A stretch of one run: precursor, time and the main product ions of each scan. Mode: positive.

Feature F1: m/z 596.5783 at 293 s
| m/z | rel. int. |
|---|---|
| 120.0820 | 9 |
| 129.1052 | 17 |
| 169.0999 | 8 |
| 235.1077 | 100 |
| 236.1104 | 14 |
| 240.1337 | 12 |
| 263.1014 | 40 |
| 264.1049 | 8 |
| 284.1714 | 12 |
| 318.1445 | 11 |
| 355.2076 | 12 |
| 355.2443 | 7 |
| 364.1486 | 12 |
| 368.1904 | 12 |
| 439.2277 | 6 |
| 468.2906 | 6 |
| 510.2632 | 7 |
| 539.3253 | 11 |

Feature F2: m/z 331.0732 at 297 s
| m/z | rel. int. |
|---|---|
| 95.0944 | 5 |
| 122.0686 | 5 |
| 129.0746 | 4 |
| 151.1218 | 4 |
| 154.0677 | 4 |
| 155.0882 | 5 |
| 159.0277 | 5 |
| 159.0805 | 5 |
| 160.1199 | 4 |
| 166.0706 | 6 |
| 170.0650 | 5 |
| 182.0617 | 21 |
| 183.0687 | 6 |
| 190.0239 | 6 |
| 194.0624 | 6 |
| 228.0474 | 100 |
| 229.0503 | 14 |
| 230.0479 | 8 |

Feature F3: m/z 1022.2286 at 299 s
| m/z | rel. int. |
|---|---|
| 355.2615 | 36 |
| 356.2622 | 10 |
| 357.2722 | 2 |
| 373.2716 | 100 |
| 374.2747 | 30 |
| 375.2753 | 5 |
| 391.2828 | 58 |
| 392.2856 | 16 |
| 393.2846 | 3 |
| 409.2159 | 1 |
| 409.2919 | 22 |
| 410.2976 | 6 |
| 799.5621 | 1 |
| 800.5713 | 1 |
| 817.5818 | 58 |
| 818.4937 | 1 |
| 818.5834 | 30 |
| 819.5883 | 8 |

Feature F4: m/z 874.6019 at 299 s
| m/z | rel. int. |
|---|---|
| 337.2527 | 16 |
| 338.2553 | 5 |
| 355.2613 | 22 |
| 356.2671 | 6 |
| 373.2735 | 20 |
| 412.2822 | 100 |
| 413.2895 | 33 |
| 430.2929 | 78 |
| 431.2960 | 19 |
| 448.3030 | 28 |
| 449.3080 | 7 |
| 462.2617 | 10 |
| 466.1974 | 36 |
| 466.3135 | 27 |
| 467.1981 | 11 |
| 467.3186 | 8 |
| 480.2787 | 14 |
| 481.2765 | 7 |

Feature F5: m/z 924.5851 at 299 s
| m/z | rel. int. |
|---|---|
| 337.2542 | 9 |
| 355.2575 | 6 |
| 365.2861 | 5 |
| 373.2745 | 9 |
| 401.3006 | 5 |
| 462.2648 | 45 |
| 463.2693 | 12 |
| 464.2730 | 6 |
| 480.2766 | 100 |
| 481.2784 | 28 |
| 482.2883 | 8 |
| 496.2695 | 5 |
| 498.2837 | 18 |
| 499.2912 | 7 |
| 500.2831 | 4 |
| 516.2933 | 9 |
| 922.0090 | 92 |
| 923.0095 | 23 |

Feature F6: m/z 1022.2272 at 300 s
| m/z | rel. int. |
|---|---|
| 355.2602 | 49 |
| 372.2818 | 8 |
| 373.2715 | 100 |
| 374.2737 | 46 |
| 391.2842 | 63 |
| 392.2871 | 22 |
| 393.2908 | 9 |
| 407.2743 | 8 |
| 409.2946 | 49 |
| 462.2594 | 8 |
| 482.2592 | 10 |
| 516.2970 | 9 |
| 613.3230 | 11 |
| 616.2920 | 8 |
| 766.2752 | 7 |
| 817.5741 | 51 |
| 818.5840 | 33 |
| 819.5896 | 13 |

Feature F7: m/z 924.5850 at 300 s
| m/z | rel. int. |
|---|---|
| 126.0238 | 4 |
| 337.2590 | 3 |
| 355.2599 | 5 |
| 383.2953 | 5 |
| 462.2636 | 33 |
| 463.2671 | 15 |
| 464.2668 | 8 |
| 478.2636 | 3 |
| 480.2760 | 90 |
| 481.2784 | 26 |
| 482.2757 | 10 |
| 483.2804 | 4 |
| 498.2868 | 21 |
| 499.2846 | 10 |
| 516.2983 | 11 |
| 921.9188 | 4 |
| 922.0074 | 100 |
| 923.0145 | 23 |

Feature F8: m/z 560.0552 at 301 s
| m/z | rel. int. |
|---|---|
| 86.1013 | 78 |
| 129.1069 | 100 |
| 130.1060 | 14 |
| 136.0783 | 63 |
| 183.1156 | 25 |
| 185.1300 | 14 |
| 201.1266 | 88 |
| 229.1194 | 60 |
| 230.1189 | 12 |
| 246.0942 | 12 |
| 260.1480 | 19 |
| 270.1823 | 13 |
| 277.1560 | 12 |
| 337.2612 | 13 |
| 405.2112 | 15 |
| 504.3185 | 17 |
| 518.2881 | 47 |
| 522.2990 | 12 |

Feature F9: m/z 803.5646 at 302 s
| m/z | rel. int. |
|---|---|
| 159.1170 | 2 |
| 193.1261 | 2 |
| 245.1565 | 2 |
| 323.2337 | 8 |
| 341.2461 | 100 |
| 342.2508 | 25 |
| 343.2491 | 3 |
| 355.2631 | 10 |
| 356.2657 | 4 |
| 359.2556 | 61 |
| 360.2596 | 13 |
| 361.2627 | 2 |
| 373.2716 | 12 |
| 374.2761 | 4 |
| 377.2692 | 9 |
| 378.2801 | 2 |
| 395.2910 | 9 |
| 412.3033 | 5 |

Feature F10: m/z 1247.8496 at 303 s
| m/z | rel. int. |
|---|---|
| 355.2608 | 2 |
| 373.2720 | 12 |
| 374.2773 | 3 |
| 391.2886 | 4 |
| 426.3170 | 7 |
| 427.3223 | 4 |
| 429.2575 | 3 |
| 431.2744 | 100 |
| 432.2786 | 24 |
| 433.2796 | 4 |
| 449.2909 | 3 |
| 817.5797 | 4 |
| 818.5925 | 3 |
| 837.0471 | 2 |
| 837.5507 | 4 |
| 839.5635 | 30 |
| 840.5657 | 13 |
| 841.5690 | 4 |

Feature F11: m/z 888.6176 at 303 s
| m/z | rel. int. |
|---|---|
| 319.2423 | 3 |
| 337.2505 | 17 |
| 338.2509 | 4 |
| 355.2650 | 3 |
| 364.1508 | 3 |
| 373.2669 | 4 |
| 426.2982 | 100 |
| 427.3033 | 30 |
| 428.3104 | 3 |
| 444.3094 | 76 |
| 445.3121 | 25 |
| 446.3122 | 3 |
| 462.3197 | 50 |
| 463.3210 | 13 |
| 464.3238 | 4 |
| 466.3121 | 2 |
| 480.3289 | 52 |
| 481.3305 | 17 |

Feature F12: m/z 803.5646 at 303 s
| m/z | rel. int. |
|---|---|
| 204.1340 | 4 |
| 285.1823 | 4 |
| 323.2333 | 11 |
| 337.2462 | 4 |
| 341.2466 | 100 |
| 342.2462 | 27 |
| 343.2431 | 4 |
| 355.2637 | 27 |
| 356.2677 | 9 |
| 359.2549 | 72 |
| 360.2569 | 12 |
| 373.2685 | 22 |
| 374.2678 | 6 |
| 375.2820 | 5 |
| 377.2773 | 5 |
| 395.2364 | 5 |
| 395.2890 | 11 |
| 396.2769 | 4 |

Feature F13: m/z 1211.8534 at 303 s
| m/z | rel. int. |
|---|---|
| 341.2483 | 37 |
| 355.2642 | 13 |
| 359.2567 | 100 |
| 360.2635 | 21 |
| 373.2691 | 56 |
| 374.2789 | 7 |
| 377.2069 | 6 |
| 377.2678 | 41 |
| 378.2681 | 14 |
| 391.2902 | 20 |
| 395.2247 | 7 |
| 395.2804 | 12 |
| 396.2912 | 9 |
| 444.3066 | 9 |
| 803.5627 | 29 |
| 804.5413 | 6 |
| 804.5802 | 17 |
| 805.5912 | 7 |

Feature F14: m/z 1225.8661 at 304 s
| m/z | rel. int. |
|---|---|
| 353.2454 | 15 |
| 354.2487 | 6 |
| 355.2611 | 20 |
| 356.2645 | 6 |
| 371.2564 | 6 |
| 373.2717 | 100 |
| 374.2751 | 29 |
| 389.2671 | 32 |
| 390.2710 | 12 |
| 391.2817 | 23 |
| 392.2850 | 6 |
| 407.2773 | 5 |
| 813.5486 | 18 |
| 814.5546 | 17 |
| 815.5634 | 31 |
| 816.5695 | 17 |
| 817.5787 | 18 |
| 818.5845 | 7 |

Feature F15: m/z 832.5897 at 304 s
| m/z | rel. int. |
|---|---|
| 271.1688 | 6 |
| 335.2350 | 16 |
| 353.2458 | 96 |
| 354.2489 | 25 |
| 355.2594 | 12 |
| 371.2562 | 42 |
| 372.2587 | 12 |
| 373.2715 | 22 |
| 374.2757 | 5 |
| 389.2668 | 100 |
| 390.2699 | 31 |
| 391.2773 | 6 |
| 407.2761 | 11 |
| 424.3037 | 74 |
| 425.3070 | 21 |
| 426.3110 | 5 |
| 429.2590 | 23 |
| 447.2703 | 8 |

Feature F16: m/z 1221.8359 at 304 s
| m/z | rel. int. |
|---|---|
| 353.2460 | 22 |
| 354.2494 | 7 |
| 355.2602 | 5 |
| 371.2564 | 11 |
| 373.2721 | 27 |
| 374.2751 | 6 |
| 389.2666 | 54 |
| 390.2702 | 14 |
| 391.2794 | 5 |
| 407.2778 | 8 |
| 795.5401 | 9 |
| 796.5444 | 5 |
| 797.5507 | 3 |
| 813.5508 | 100 |
| 814.5538 | 52 |
| 815.5618 | 33 |
| 816.5668 | 11 |
| 817.5742 | 3 |

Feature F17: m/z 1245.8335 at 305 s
| m/z | rel. int. |
|---|---|
| 389.2668 | 4 |
| 424.3033 | 11 |
| 425.3089 | 10 |
| 426.3107 | 5 |
| 429.2586 | 49 |
| 430.2625 | 14 |
| 431.2744 | 11 |
| 447.2704 | 17 |
| 448.2708 | 5 |
| 814.5526 | 3 |
| 815.5627 | 3 |
| 816.5595 | 3 |
| 832.5785 | 3 |
| 835.5310 | 100 |
| 836.5358 | 70 |
| 837.5399 | 38 |
| 838.5490 | 13 |
| 839.5555 | 3 |

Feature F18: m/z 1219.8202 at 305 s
| m/z | rel. int. |
|---|---|
| 335.2358 | 5 |
| 353.2461 | 32 |
| 354.2499 | 8 |
| 355.2612 | 5 |
| 371.2573 | 15 |
| 373.2726 | 24 |
| 374.2760 | 4 |
| 389.2676 | 74 |
| 390.2704 | 18 |
| 391.2789 | 6 |
| 407.2771 | 19 |
| 408.2817 | 5 |
| 795.5406 | 10 |
| 796.5412 | 5 |
| 813.5507 | 100 |
| 814.5546 | 46 |
| 815.5618 | 23 |
| 816.5667 | 6 |

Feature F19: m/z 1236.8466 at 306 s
| m/z | rel. int. |
|---|---|
| 353.2457 | 5 |
| 354.2498 | 1 |
| 371.2567 | 2 |
| 389.2667 | 13 |
| 390.2714 | 3 |
| 407.2769 | 7 |
| 408.2826 | 1 |
| 424.3037 | 100 |
| 425.3075 | 24 |
| 426.3113 | 3 |
| 429.2586 | 2 |
| 813.5505 | 28 |
| 814.5533 | 14 |
| 815.5599 | 5 |
| 830.5767 | 24 |
| 831.5803 | 12 |
| 832.5837 | 3 |
| 835.5320 | 3 |

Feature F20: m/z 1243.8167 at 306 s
| m/z | rel. int. |
|---|---|
| 389.2688 | 10 |
| 424.3025 | 61 |
| 425.3060 | 36 |
| 426.3129 | 14 |
| 429.2586 | 54 |
| 430.2621 | 15 |
| 431.2709 | 9 |
| 447.2706 | 12 |
| 813.5465 | 9 |
| 814.5523 | 14 |
| 815.5588 | 11 |
| 816.5662 | 8 |
| 830.5799 | 8 |
| 831.5798 | 9 |
| 835.5319 | 100 |
| 836.5363 | 50 |
| 837.5429 | 27 |
| 838.5474 | 9 |

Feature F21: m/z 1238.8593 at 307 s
| m/z | rel. int. |
|---|---|
| 353.2472 | 7 |
| 371.2562 | 11 |
| 372.2596 | 3 |
| 389.2677 | 28 |
| 390.2673 | 7 |
| 407.2780 | 10 |
| 424.3031 | 100 |
| 425.3096 | 26 |
| 426.3122 | 3 |
| 429.2578 | 10 |
| 813.5464 | 17 |
| 814.5544 | 10 |
| 815.5604 | 4 |
| 830.5745 | 16 |
| 831.5791 | 10 |
| 832.5842 | 3 |
| 835.5344 | 10 |
| 836.5466 | 4 |

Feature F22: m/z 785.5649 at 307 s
| m/z | rel. int. |
|---|---|
| 129.1055 | 2 |
| 188.1005 | 2 |
| 277.2174 | 2 |
| 290.2065 | 3 |
| 344.2612 | 3 |
| 353.2465 | 3 |
| 361.2833 | 50 |
| 362.2864 | 19 |
| 363.2851 | 2 |
| 365.3139 | 7 |
| 371.2543 | 2 |
| 373.2746 | 3 |
| 376.2216 | 3 |
| 377.2300 | 4 |
| 379.2926 | 100 |
| 380.2980 | 26 |
| 381.2987 | 4 |
| 383.3283 | 2 |

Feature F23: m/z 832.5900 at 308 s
| m/z | rel. int. |
|---|---|
| 335.2386 | 9 |
| 337.2529 | 6 |
| 353.2446 | 73 |
| 354.2470 | 20 |
| 355.2605 | 55 |
| 356.2631 | 15 |
| 371.2564 | 38 |
| 372.2610 | 9 |
| 373.2715 | 100 |
| 374.2755 | 21 |
| 389.2669 | 72 |
| 390.2685 | 14 |
| 391.2813 | 76 |
| 392.2845 | 14 |
| 407.2755 | 11 |
| 424.3039 | 31 |
| 425.3039 | 6 |
| 426.3182 | 29 |

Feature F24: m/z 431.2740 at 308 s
| m/z | rel. int. |
|---|---|
| 110.0737 | 8 |
| 133.1054 | 9 |
| 134.1052 | 9 |
| 135.1197 | 9 |
| 145.1038 | 7 |
| 147.1208 | 8 |
| 159.1177 | 11 |
| 178.1350 | 9 |
| 185.1303 | 9 |
| 199.1483 | 14 |
| 199.1809 | 9 |
| 213.1641 | 13 |
| 223.1487 | 8 |
| 233.1754 | 7 |
| 257.1547 | 7 |
| 339.2513 | 8 |
| 429.2359 | 7 |
| 431.2738 | 100 |

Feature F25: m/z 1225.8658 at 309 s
| m/z | rel. int. |
|---|---|
| 353.2462 | 4 |
| 355.2611 | 14 |
| 356.2646 | 4 |
| 373.2715 | 56 |
| 374.2747 | 15 |
| 375.2783 | 2 |
| 389.2665 | 6 |
| 391.2819 | 100 |
| 392.2848 | 27 |
| 393.2888 | 4 |
| 407.2788 | 2 |
| 799.5701 | 2 |
| 815.5674 | 4 |
| 816.5685 | 3 |
| 817.5800 | 64 |
| 818.5838 | 35 |
| 819.5862 | 11 |
| 820.5870 | 2 |

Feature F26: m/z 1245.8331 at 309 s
| m/z | rel. int. |
|---|---|
| 373.2729 | 20 |
| 374.2742 | 5 |
| 391.2820 | 39 |
| 392.2832 | 9 |
| 424.3016 | 5 |
| 426.3185 | 83 |
| 427.3224 | 29 |
| 428.3216 | 5 |
| 429.2567 | 19 |
| 430.2566 | 6 |
| 431.2749 | 100 |
| 432.2805 | 22 |
| 447.2607 | 5 |
| 817.5892 | 9 |
| 836.5541 | 4 |
| 837.5440 | 28 |
| 838.5480 | 15 |
| 839.5640 | 16 |

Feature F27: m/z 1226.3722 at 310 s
| m/z | rel. int. |
|---|---|
| 355.2621 | 2 |
| 373.2723 | 10 |
| 374.2753 | 2 |
| 391.2821 | 25 |
| 392.2854 | 7 |
| 393.2896 | 1 |
| 799.5726 | 1 |
| 815.5650 | 3 |
| 816.5683 | 2 |
| 817.5804 | 100 |
| 818.5843 | 52 |
| 819.5869 | 15 |
| 820.5903 | 3 |

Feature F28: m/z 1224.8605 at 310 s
| m/z | rel. int. |
|---|---|
| 355.2610 | 2 |
| 373.2721 | 14 |
| 374.2751 | 4 |
| 389.2656 | 1 |
| 391.2823 | 32 |
| 392.2861 | 8 |
| 393.2882 | 1 |
| 799.5701 | 2 |
| 815.5660 | 6 |
| 816.5695 | 3 |
| 817.5817 | 100 |
| 818.5851 | 51 |
| 819.5876 | 13 |
| 820.5919 | 2 |

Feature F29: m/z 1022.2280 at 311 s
| m/z | rel. int. |
|---|---|
| 355.2602 | 9 |
| 356.2626 | 2 |
| 373.2718 | 48 |
| 374.2764 | 14 |
| 375.2757 | 1 |
| 389.2658 | 1 |
| 391.2828 | 100 |
| 392.2856 | 28 |
| 393.2870 | 5 |
| 799.5670 | 1 |
| 800.5784 | 1 |
| 817.5822 | 65 |
| 818.5848 | 35 |
| 819.5887 | 9 |
| 820.5884 | 2 |

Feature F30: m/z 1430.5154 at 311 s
| m/z | rel. int. |
|---|---|
| 355.2577 | 1 |
| 373.2707 | 5 |
| 391.2823 | 15 |
| 392.2792 | 3 |
| 426.3088 | 2 |
| 572.3574 | 1 |
| 573.3721 | 1 |
| 815.5757 | 2 |
| 816.5693 | 3 |
| 817.5818 | 100 |
| 818.5863 | 57 |
| 819.5035 | 1 |
| 819.5919 | 15 |
| 820.5884 | 4 |
| 840.5582 | 1 |
| 1225.8708 | 1 |
| 1226.8766 | 2 |

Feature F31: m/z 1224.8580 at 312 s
| m/z | rel. int. |
|---|---|
| 353.2479 | 2 |
| 355.2615 | 4 |
| 371.2473 | 2 |
| 373.2713 | 27 |
| 374.2750 | 5 |
| 389.2662 | 3 |
| 391.2826 | 42 |
| 392.2865 | 10 |
| 393.2886 | 2 |
| 797.5464 | 1 |
| 799.5684 | 3 |
| 800.5745 | 2 |
| 815.5660 | 18 |
| 816.5709 | 9 |
| 817.5815 | 100 |
| 818.5833 | 57 |
| 819.5869 | 11 |
| 820.5945 | 4 |

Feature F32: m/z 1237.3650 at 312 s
| m/z | rel. int. |
|---|---|
| 373.2728 | 36 |
| 391.2807 | 57 |
| 393.2976 | 10 |
| 424.2973 | 18 |
| 426.3197 | 73 |
| 427.3222 | 13 |
| 431.2774 | 21 |
| 432.2780 | 13 |
| 572.3447 | 13 |
| 573.3529 | 12 |
| 815.5613 | 9 |
| 817.5808 | 100 |
| 818.5803 | 48 |
| 819.5982 | 14 |
| 830.5532 | 13 |
| 839.5580 | 40 |
| 840.5656 | 23 |
| 1118.6921 | 8 |

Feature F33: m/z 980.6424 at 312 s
| m/z | rel. int. |
|---|---|
| 136.0818 | 5 |
| 182.0828 | 9 |
| 183.0844 | 4 |
| 337.2517 | 13 |
| 464.2855 | 3 |
| 518.3250 | 100 |
| 519.3268 | 38 |
| 520.3295 | 5 |
| 536.2557 | 3 |
| 536.3336 | 80 |
| 537.3394 | 26 |
| 538.3388 | 7 |
| 554.3452 | 60 |
| 555.3511 | 20 |
| 556.3536 | 6 |
| 572.3578 | 96 |
| 573.3608 | 30 |
| 574.3630 | 6 |

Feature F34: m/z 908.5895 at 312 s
| m/z | rel. int. |
|---|---|
| 255.2090 | 1 |
| 339.2680 | 1 |
| 462.2681 | 3 |
| 463.2588 | 2 |
| 464.2800 | 100 |
| 465.2838 | 34 |
| 466.2839 | 8 |
| 467.2863 | 2 |
| 480.2642 | 2 |
| 481.2802 | 2 |
| 482.2930 | 29 |
| 483.2921 | 9 |
| 484.2914 | 2 |
| 498.2905 | 2 |
| 500.3026 | 28 |
| 501.2998 | 7 |
| 502.3103 | 4 |
| 503.2997 | 1 |

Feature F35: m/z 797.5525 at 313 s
| m/z | rel. int. |
|---|---|
| 129.1043 | 9 |
| 186.1242 | 5 |
| 201.1230 | 5 |
| 211.1374 | 6 |
| 245.1544 | 8 |
| 253.1933 | 6 |
| 335.2238 | 6 |
| 337.2522 | 8 |
| 353.2440 | 74 |
| 354.2476 | 15 |
| 355.2575 | 21 |
| 356.2733 | 5 |
| 371.2559 | 100 |
| 372.2578 | 22 |
| 373.2732 | 17 |
| 389.2624 | 8 |
| 391.2787 | 11 |
| 393.2126 | 5 |

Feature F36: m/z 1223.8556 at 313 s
| m/z | rel. int. |
|---|---|
| 353.2485 | 8 |
| 355.2606 | 14 |
| 371.2580 | 7 |
| 373.2725 | 36 |
| 374.2729 | 12 |
| 389.2570 | 10 |
| 390.2711 | 11 |
| 391.2827 | 70 |
| 392.2873 | 19 |
| 431.2794 | 7 |
| 464.2881 | 5 |
| 572.3458 | 7 |
| 815.5637 | 62 |
| 816.5756 | 19 |
| 817.5812 | 100 |
| 818.5833 | 47 |
| 819.5855 | 11 |
| 1221.9767 | 8 |

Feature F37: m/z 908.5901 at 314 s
| m/z | rel. int. |
|---|---|
| 104.0564 | 2 |
| 120.0870 | 2 |
| 290.1312 | 2 |
| 339.2614 | 2 |
| 371.2498 | 2 |
| 429.2542 | 4 |
| 462.2693 | 2 |
| 464.2816 | 100 |
| 465.2846 | 38 |
| 466.2834 | 11 |
| 482.2906 | 25 |
| 483.2913 | 7 |
| 484.2975 | 6 |
| 498.2838 | 2 |
| 500.3017 | 33 |
| 501.3050 | 9 |
| 502.3001 | 8 |
| 503.3002 | 3 |

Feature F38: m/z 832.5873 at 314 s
| m/z | rel. int. |
|---|---|
| 335.2343 | 2 |
| 353.2463 | 64 |
| 354.2499 | 17 |
| 355.2597 | 7 |
| 371.2565 | 91 |
| 372.2605 | 23 |
| 373.2679 | 8 |
| 389.2670 | 52 |
| 390.2703 | 14 |
| 391.2792 | 5 |
| 407.2767 | 14 |
| 408.2832 | 3 |
| 424.3040 | 100 |
| 425.3074 | 29 |
| 426.3130 | 6 |
| 429.2597 | 42 |
| 430.2632 | 5 |
| 813.5501 | 2 |

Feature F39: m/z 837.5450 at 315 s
| m/z | rel. int. |
|---|---|
| 353.2431 | 1 |
| 355.2594 | 3 |
| 372.2561 | 2 |
| 373.2680 | 4 |
| 374.2759 | 1 |
| 389.2694 | 1 |
| 391.2814 | 2 |
| 392.2839 | 1 |
| 426.3206 | 2 |
| 429.2593 | 100 |
| 430.2616 | 25 |
| 431.2743 | 35 |
| 432.2764 | 8 |
| 447.2696 | 1 |

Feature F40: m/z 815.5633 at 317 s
| m/z | rel. int. |
|---|---|
| 159.1178 | 4 |
| 335.2368 | 16 |
| 336.2404 | 4 |
| 337.2506 | 6 |
| 343.2614 | 11 |
| 353.2452 | 100 |
| 354.2501 | 26 |
| 355.2610 | 46 |
| 356.2639 | 8 |
| 371.2563 | 99 |
| 372.2610 | 28 |
| 373.2717 | 50 |
| 374.2751 | 8 |
| 389.2666 | 83 |
| 390.2709 | 19 |
| 391.2803 | 19 |
| 407.2779 | 66 |
| 408.2798 | 16 |

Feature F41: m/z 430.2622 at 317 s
| m/z | rel. int. |
|---|---|
| 85.0336 | 39 |
| 86.0379 | 17 |
| 93.0745 | 23 |
| 94.0810 | 17 |
| 133.1002 | 17 |
| 159.1187 | 19 |
| 171.1158 | 19 |
| 185.1273 | 20 |
| 185.1624 | 19 |
| 213.1666 | 30 |
| 215.1100 | 17 |
| 221.1909 | 24 |
| 228.0479 | 28 |
| 326.1875 | 17 |
| 339.2614 | 17 |
| 356.2628 | 19 |
| 428.2981 | 37 |
| 430.2628 | 100 |

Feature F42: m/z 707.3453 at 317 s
| m/z | rel. int. |
|---|---|
| 110.0756 | 7 |
| 162.0520 | 5 |
| 190.0508 | 7 |
| 199.1524 | 6 |
| 208.0630 | 14 |
| 216.1465 | 7 |
| 237.1394 | 6 |
| 301.0752 | 100 |
| 302.0741 | 6 |
| 319.0896 | 7 |
| 320.2460 | 6 |
| 337.2556 | 9 |
| 338.2551 | 10 |
| 353.2464 | 6 |
| 355.2471 | 8 |
| 429.2545 | 20 |
| 430.2675 | 9 |
| 462.2586 | 36 |

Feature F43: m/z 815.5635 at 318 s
| m/z | rel. int. |
|---|---|
| 335.2377 | 18 |
| 336.2361 | 5 |
| 337.2490 | 12 |
| 338.2553 | 5 |
| 343.2597 | 8 |
| 353.2458 | 97 |
| 354.2484 | 26 |
| 355.2618 | 100 |
| 356.2651 | 15 |
| 371.2567 | 99 |
| 372.2598 | 26 |
| 373.2726 | 91 |
| 374.2767 | 15 |
| 389.2677 | 69 |
| 390.2681 | 17 |
| 391.2836 | 30 |
| 407.2776 | 39 |
| 408.2833 | 15 |

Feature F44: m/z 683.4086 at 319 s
| m/z | rel. int. |
|---|---|
| 110.0749 | 3 |
| 165.0892 | 3 |
| 187.1449 | 3 |
| 195.1369 | 3 |
| 255.1604 | 12 |
| 256.1632 | 6 |
| 257.1612 | 3 |
| 259.0978 | 3 |
| 277.1411 | 100 |
| 278.1447 | 12 |
| 279.0914 | 5 |
| 353.2448 | 3 |
| 355.2600 | 5 |
| 429.2646 | 30 |
| 430.2599 | 8 |
| 431.2667 | 11 |
| 449.2773 | 3 |
| 595.2878 | 3 |

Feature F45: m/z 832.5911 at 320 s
| m/z | rel. int. |
|---|---|
| 353.2451 | 24 |
| 354.2501 | 4 |
| 355.2606 | 20 |
| 356.2666 | 4 |
| 371.2557 | 35 |
| 372.2617 | 8 |
| 373.2719 | 100 |
| 374.2748 | 27 |
| 389.2672 | 19 |
| 390.2693 | 6 |
| 391.2822 | 24 |
| 392.2848 | 7 |
| 407.2782 | 13 |
| 424.3017 | 9 |
| 425.3068 | 5 |
| 426.3218 | 29 |
| 427.3207 | 4 |
| 429.2607 | 27 |

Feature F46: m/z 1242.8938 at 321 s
| m/z | rel. int. |
|---|---|
| 373.2724 | 45 |
| 374.2753 | 12 |
| 391.2834 | 8 |
| 424.3050 | 9 |
| 426.3201 | 82 |
| 427.3242 | 24 |
| 428.3236 | 4 |
| 431.2767 | 10 |
| 799.5720 | 8 |
| 800.5791 | 7 |
| 815.5634 | 5 |
| 817.5813 | 100 |
| 818.5870 | 50 |
| 819.5887 | 15 |
| 834.6083 | 23 |
| 835.6112 | 11 |
| 837.5411 | 4 |
| 839.5671 | 14 |

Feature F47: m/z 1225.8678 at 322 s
| m/z | rel. int. |
|---|---|
| 355.2620 | 14 |
| 356.2649 | 4 |
| 373.2724 | 56 |
| 374.2758 | 14 |
| 375.2790 | 2 |
| 391.2826 | 8 |
| 392.2863 | 2 |
| 781.5604 | 4 |
| 782.5646 | 2 |
| 799.5720 | 19 |
| 800.5753 | 11 |
| 801.5792 | 3 |
| 815.5673 | 1 |
| 817.5836 | 100 |
| 818.1186 | 1 |
| 818.5862 | 78 |
| 819.5884 | 26 |
| 820.5906 | 4 |

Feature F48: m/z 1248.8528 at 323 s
| m/z | rel. int. |
|---|---|
| 373.2726 | 11 |
| 374.2764 | 9 |
| 426.3198 | 44 |
| 427.3237 | 38 |
| 428.3262 | 15 |
| 431.2757 | 36 |
| 432.2790 | 9 |
| 817.5818 | 20 |
| 818.5856 | 51 |
| 819.5881 | 43 |
| 820.5919 | 15 |
| 834.6088 | 8 |
| 835.6128 | 21 |
| 836.6145 | 19 |
| 837.6205 | 6 |
| 839.5643 | 100 |
| 840.5673 | 56 |
| 841.5696 | 16 |

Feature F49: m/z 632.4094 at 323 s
| m/z | rel. int. |
|---|---|
| 147.1212 | 3 |
| 177.1205 | 4 |
| 245.1481 | 10 |
| 313.2194 | 4 |
| 337.2466 | 7 |
| 355.2602 | 100 |
| 356.2634 | 31 |
| 357.2708 | 4 |
| 373.2710 | 55 |
| 374.2690 | 12 |
| 419.7783 | 3 |
| 426.3166 | 4 |
| 431.2788 | 4 |
| 451.2195 | 3 |
| 465.2493 | 19 |
| 466.2466 | 5 |
| 483.2597 | 7 |
| 624.4171 | 4 |

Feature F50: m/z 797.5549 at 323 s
| m/z | rel. int. |
|---|---|
| 193.1262 | 2 |
| 213.1666 | 3 |
| 245.1521 | 4 |
| 247.1731 | 2 |
| 259.1758 | 2 |
| 337.2491 | 2 |
| 344.2624 | 2 |
| 353.2405 | 3 |
| 355.2610 | 100 |
| 356.2658 | 31 |
| 357.2722 | 2 |
| 371.2556 | 2 |
| 373.2725 | 58 |
| 374.2785 | 10 |
| 375.2831 | 2 |
| 385.3383 | 2 |
| 389.2649 | 7 |
| 391.2776 | 3 |

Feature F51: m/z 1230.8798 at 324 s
| m/z | rel. int. |
|---|---|
| 355.2610 | 11 |
| 356.2643 | 6 |
| 373.2714 | 39 |
| 374.2748 | 22 |
| 375.2778 | 4 |
| 391.2818 | 6 |
| 392.2858 | 3 |
| 781.5618 | 2 |
| 782.5624 | 3 |
| 799.5706 | 7 |
| 800.5740 | 12 |
| 801.5765 | 6 |
| 802.5799 | 1 |
| 817.5812 | 63 |
| 818.5847 | 100 |
| 819.5874 | 53 |
| 820.5897 | 13 |
| 821.5931 | 2 |

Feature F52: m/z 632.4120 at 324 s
| m/z | rel. int. |
|---|---|
| 153.0571 | 4 |
| 201.1635 | 5 |
| 237.1689 | 4 |
| 338.2536 | 6 |
| 355.2617 | 100 |
| 356.2680 | 20 |
| 373.2700 | 37 |
| 374.2611 | 6 |
| 410.2481 | 5 |
| 419.2664 | 3 |
| 447.2372 | 5 |
| 465.2486 | 17 |
| 466.2491 | 3 |
| 483.2633 | 5 |
| 484.2582 | 4 |
| 596.3978 | 4 |
| 614.4138 | 5 |
| 632.4170 | 8 |

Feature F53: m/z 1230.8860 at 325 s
| m/z | rel. int. |
|---|---|
| 355.2621 | 13 |
| 356.2649 | 6 |
| 357.2678 | 2 |
| 373.2718 | 41 |
| 374.2753 | 25 |
| 375.2782 | 5 |
| 391.2826 | 5 |
| 392.2851 | 3 |
| 781.5609 | 2 |
| 782.5652 | 3 |
| 799.5704 | 8 |
| 800.5737 | 11 |
| 801.5772 | 5 |
| 817.5803 | 56 |
| 818.5841 | 100 |
| 819.5874 | 49 |
| 820.5908 | 12 |
| 821.5933 | 2 |

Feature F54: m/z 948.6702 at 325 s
| m/z | rel. int. |
|---|---|
| 132.1043 | 100 |
| 133.1109 | 5 |
| 136.0774 | 4 |
| 150.0603 | 6 |
| 303.1696 | 3 |
| 337.2495 | 5 |
| 355.2564 | 7 |
| 373.2773 | 4 |
| 486.3096 | 20 |
| 487.3046 | 7 |
| 504.3107 | 18 |
| 505.3199 | 6 |
| 522.3184 | 15 |
| 523.3182 | 5 |
| 540.3433 | 30 |
| 540.3875 | 70 |
| 541.3387 | 12 |
| 541.3942 | 22 |

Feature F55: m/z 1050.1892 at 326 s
| m/z | rel. int. |
|---|---|
| 355.2631 | 33 |
| 373.2714 | 63 |
| 374.2810 | 25 |
| 391.2823 | 12 |
| 782.5651 | 7 |
| 799.5643 | 17 |
| 817.5798 | 100 |
| 818.5874 | 48 |
| 819.6092 | 13 |
| 870.4976 | 33 |
| 871.4858 | 30 |
| 872.4964 | 14 |
| 873.5084 | 33 |
| 874.5026 | 23 |
| 875.4977 | 14 |
| 876.5094 | 8 |
| 877.4816 | 7 |
| 878.5014 | 12 |

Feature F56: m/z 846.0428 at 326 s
| m/z | rel. int. |
|---|---|
| 317.1804 | 5 |
| 355.2600 | 45 |
| 356.2648 | 18 |
| 373.2714 | 100 |
| 374.2771 | 26 |
| 391.2813 | 8 |
| 431.2756 | 9 |
| 432.2809 | 14 |
| 433.2805 | 16 |
| 434.2854 | 6 |
| 437.2891 | 4 |
| 440.2423 | 4 |
| 440.3342 | 4 |
| 799.5715 | 4 |
| 817.5786 | 20 |
| 818.5845 | 16 |
| 819.6069 | 4 |
| 842.5818 | 10 |

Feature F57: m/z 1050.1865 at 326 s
| m/z | rel. int. |
|---|---|
| 355.2595 | 18 |
| 373.2363 | 8 |
| 373.2734 | 66 |
| 374.2751 | 28 |
| 391.2719 | 12 |
| 799.5618 | 13 |
| 817.5818 | 100 |
| 818.4915 | 7 |
| 818.5875 | 38 |
| 819.5676 | 11 |
| 819.6144 | 8 |
| 868.4853 | 7 |
| 870.5176 | 23 |
| 871.4987 | 24 |
| 872.5219 | 13 |
| 873.4998 | 23 |
| 874.4989 | 26 |
| 875.4784 | 16 |

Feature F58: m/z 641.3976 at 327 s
| m/z | rel. int. |
|---|---|
| 157.1005 | 2 |
| 161.1323 | 3 |
| 233.0791 | 4 |
| 337.2476 | 6 |
| 338.2588 | 5 |
| 355.2614 | 100 |
| 356.2685 | 22 |
| 357.2697 | 4 |
| 373.2692 | 49 |
| 374.2737 | 11 |
| 413.3153 | 3 |
| 426.1828 | 4 |
| 431.2657 | 3 |
| 432.2754 | 3 |
| 479.1897 | 2 |
| 485.2023 | 3 |
| 499.2351 | 2 |
| 639.4351 | 3 |

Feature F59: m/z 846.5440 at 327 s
| m/z | rel. int. |
|---|---|
| 355.2594 | 39 |
| 356.2632 | 18 |
| 373.2710 | 100 |
| 374.2790 | 25 |
| 375.2730 | 9 |
| 391.2875 | 15 |
| 431.2723 | 11 |
| 432.2742 | 5 |
| 433.2836 | 6 |
| 437.3022 | 12 |
| 439.2927 | 6 |
| 440.2672 | 8 |
| 799.5757 | 13 |
| 800.5744 | 6 |
| 801.5783 | 6 |
| 817.5802 | 21 |
| 818.5919 | 11 |
| 819.5887 | 7 |

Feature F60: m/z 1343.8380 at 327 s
| m/z | rel. int. |
|---|---|
| 355.2717 | 5 |
| 373.2716 | 12 |
| 431.2711 | 4 |
| 432.2767 | 4 |
| 522.2934 | 5 |
| 524.3430 | 4 |
| 526.3727 | 5 |
| 529.3258 | 5 |
| 817.5538 | 4 |
| 817.5866 | 6 |
| 839.4683 | 4 |
| 839.5652 | 100 |
| 840.5684 | 58 |
| 841.5737 | 18 |
| 903.4535 | 4 |
| 931.5961 | 5 |
| 1158.6556 | 4 |
| 1245.7639 | 4 |

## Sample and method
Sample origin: Mus musculus
Mass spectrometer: maXis 4G
Study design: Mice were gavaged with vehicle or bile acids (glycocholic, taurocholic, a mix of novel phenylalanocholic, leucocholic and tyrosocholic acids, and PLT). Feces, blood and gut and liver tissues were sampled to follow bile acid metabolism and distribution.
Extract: methanol-water (7:3)
Material: ileum
Treatment: taurocholic acid gavage
Dataset: Bile acids gavage experiment
Accession: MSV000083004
